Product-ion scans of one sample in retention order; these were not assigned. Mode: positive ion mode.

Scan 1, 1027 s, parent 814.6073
146.9819 44
184.0735 31
513.2362 5
609.4880 21
631.4703 100
755.4643 14

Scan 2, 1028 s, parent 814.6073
631.5126 11
754.7814 7
755.5324 100
756.5961 81

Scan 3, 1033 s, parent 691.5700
124.9999 3
184.0736 100
185.0772 28
186.0782 12

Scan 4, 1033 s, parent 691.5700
184.0634 100
185.0482 29
186.0683 11
592.6393 5
593.6252 8
672.6837 5
673.6689 14

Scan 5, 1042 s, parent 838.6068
184.1565 4
478.4569 3
502.4254 7
524.3605 4
653.5807 100
655.3809 4
778.5846 25
779.5461 9
780.6580 63
802.6630 8
803.6295 8
806.5956 5
820.6290 12
821.6183 7

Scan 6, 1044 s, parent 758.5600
184.0519 100
185.0445 21
186.0425 5

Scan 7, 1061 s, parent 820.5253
162.9558 100
184.0736 8
319.1950 6
599.5041 19
637.4616 4
761.4512 48
820.5192 19

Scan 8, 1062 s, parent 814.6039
95.0859 4
97.9155 3
123.0798 4
130.0876 4
184.0735 100
281.0585 4
341.3032 6
342.3096 11
343.3132 5
399.4075 5
429.8755 4
500.2953 5
502.3303 18
629.5454 14
630.2025 4
630.4829 4
649.3699 4
666.8275 4
731.6925 4
814.5989 12

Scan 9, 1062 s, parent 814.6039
184.1256 4
502.3835 6
627.6478 7
628.6693 17
629.6213 73
673.6940 25
674.7133 3
754.6940 7
755.5555 9
756.6740 100
779.6442 4
796.7543 8
797.7685 6

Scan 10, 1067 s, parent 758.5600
184.0952 100
185.0374 22
186.0645 6

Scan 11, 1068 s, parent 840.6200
121.0018 6
146.9823 12
157.1326 5
179.0384 6
184.0738 100
227.2005 7
331.4111 6
347.3917 6
428.0602 6
463.7536 5
497.4307 5
513.8978 6
545.9764 6
621.1546 6
655.7543 6
657.4868 62
657.5979 11
781.4764 13
822.7894 6

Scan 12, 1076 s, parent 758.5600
184.0353 100
185.0275 21
186.0203 5

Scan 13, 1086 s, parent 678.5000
95.0853 4
133.0862 6
184.0738 17
255.2296 5
291.2316 6
311.2958 4
323.2598 4
535.4710 13
536.4764 12
537.4786 100
554.4959 3
678.4955 7

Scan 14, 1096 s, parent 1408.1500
98.9841 4
125.0000 10
184.0735 100
185.0770 11

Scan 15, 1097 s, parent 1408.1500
686.6869 3
703.7963 91
704.6407 100
705.5432 22
717.7241 4
718.7192 4
886.8356 58
887.7495 79
888.6844 20

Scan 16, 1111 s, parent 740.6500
184.0269 100
185.0257 24
186.0240 9
599.5402 9
710.8084 12
721.7563 4
722.7398 14

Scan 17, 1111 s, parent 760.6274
146.9821 11
184.0737 7
577.5638 100
578.5674 11
701.5570 49
702.5617 6
760.6307 4

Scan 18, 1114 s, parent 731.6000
184.0737 100
185.0772 26
186.0779 10

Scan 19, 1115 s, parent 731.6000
184.0488 100
185.0790 34
186.0174 13
682.3478 7
713.5994 17

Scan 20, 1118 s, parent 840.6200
99.9785 4
103.9990 4
111.8480 4
146.9843 7
184.0735 100
366.6854 5
415.4019 5
419.9189 5
441.9205 5
457.2015 6
526.3300 7
597.5177 5
655.5689 28
657.5464 5
775.9881 5
781.5125 11
814.4705 6
840.6101 10

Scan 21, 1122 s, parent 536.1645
147.0659 13
149.0451 59
167.0556 8
221.0848 13
223.0639 10
225.0432 6
239.0953 5
281.0515 100
299.0622 80
326.9662 14
341.0184 14
344.9770 26
355.0713 4
358.8451 3
359.0291 14
415.0374 35
417.8576 7
476.8716 4

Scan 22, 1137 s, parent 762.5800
124.9998 5
184.0735 100
185.0770 43
186.0778 45
187.0811 11

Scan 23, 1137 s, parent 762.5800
184.0660 100
185.0923 51
186.0507 48
187.0823 13

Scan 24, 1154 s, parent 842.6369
113.1167 3
146.9819 33
171.1562 4
184.0734 92
228.1846 4
299.2511 3
329.4034 4
474.5750 4
529.0988 3
564.1570 4
637.5154 11
659.5023 100
748.0124 4
783.4987 16

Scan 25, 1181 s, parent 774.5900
184.0977 100
185.0585 22
186.0899 6
649.6404 6
650.6902 11
715.6093 5

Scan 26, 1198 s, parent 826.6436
184.1092 21
462.4517 11
463.4656 5
464.4501 17
465.3690 4
520.4969 3
538.2333 4
555.4608 3
560.5916 4
601.8013 5
641.8504 5
643.6442 15
685.7961 5
712.0276 4
722.7838 5
764.7571 10
766.2492 12
767.5594 100
768.6609 36
779.6603 4
790.3821 8
791.4650 5
794.6873 8
795.9858 7
797.1252 6
797.7270 6
808.7162 27

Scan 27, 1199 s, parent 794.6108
184.1086 88
611.5986 15
734.9271 9
735.6142 100

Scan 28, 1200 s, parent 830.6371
124.9995 3
146.9819 18
184.0735 100
185.0768 13
473.2516 3
625.5118 3
646.5529 14
647.4342 9
647.5604 96
771.5541 21

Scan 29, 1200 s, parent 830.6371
184.0545 6
647.6717 8
770.7623 11
771.6162 100
772.6282 8
790.6653 4
794.6754 4

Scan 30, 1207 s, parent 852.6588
184.1684 7
257.1980 7
302.0258 5
464.2567 5
465.5190 4
478.4727 14
490.3416 12
536.4103 5
551.5830 5
554.5182 4
576.9822 4
669.6819 18
711.7126 4
722.5571 6
734.7108 13
735.6976 64
749.4631 7
763.7011 4
765.8006 5
767.4699 4
784.8907 4
792.5810 35
793.6289 100
794.7621 63
806.8214 5
816.6934 8
817.5326 8
818.2510 6
820.6602 8
823.2058 7
826.3652 4
832.6280 7
833.7502 4
834.7604 11
835.8571 16
843.9183 5

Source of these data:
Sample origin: Homo sapiens
Instrument: LTQ Velos ETD
Preparation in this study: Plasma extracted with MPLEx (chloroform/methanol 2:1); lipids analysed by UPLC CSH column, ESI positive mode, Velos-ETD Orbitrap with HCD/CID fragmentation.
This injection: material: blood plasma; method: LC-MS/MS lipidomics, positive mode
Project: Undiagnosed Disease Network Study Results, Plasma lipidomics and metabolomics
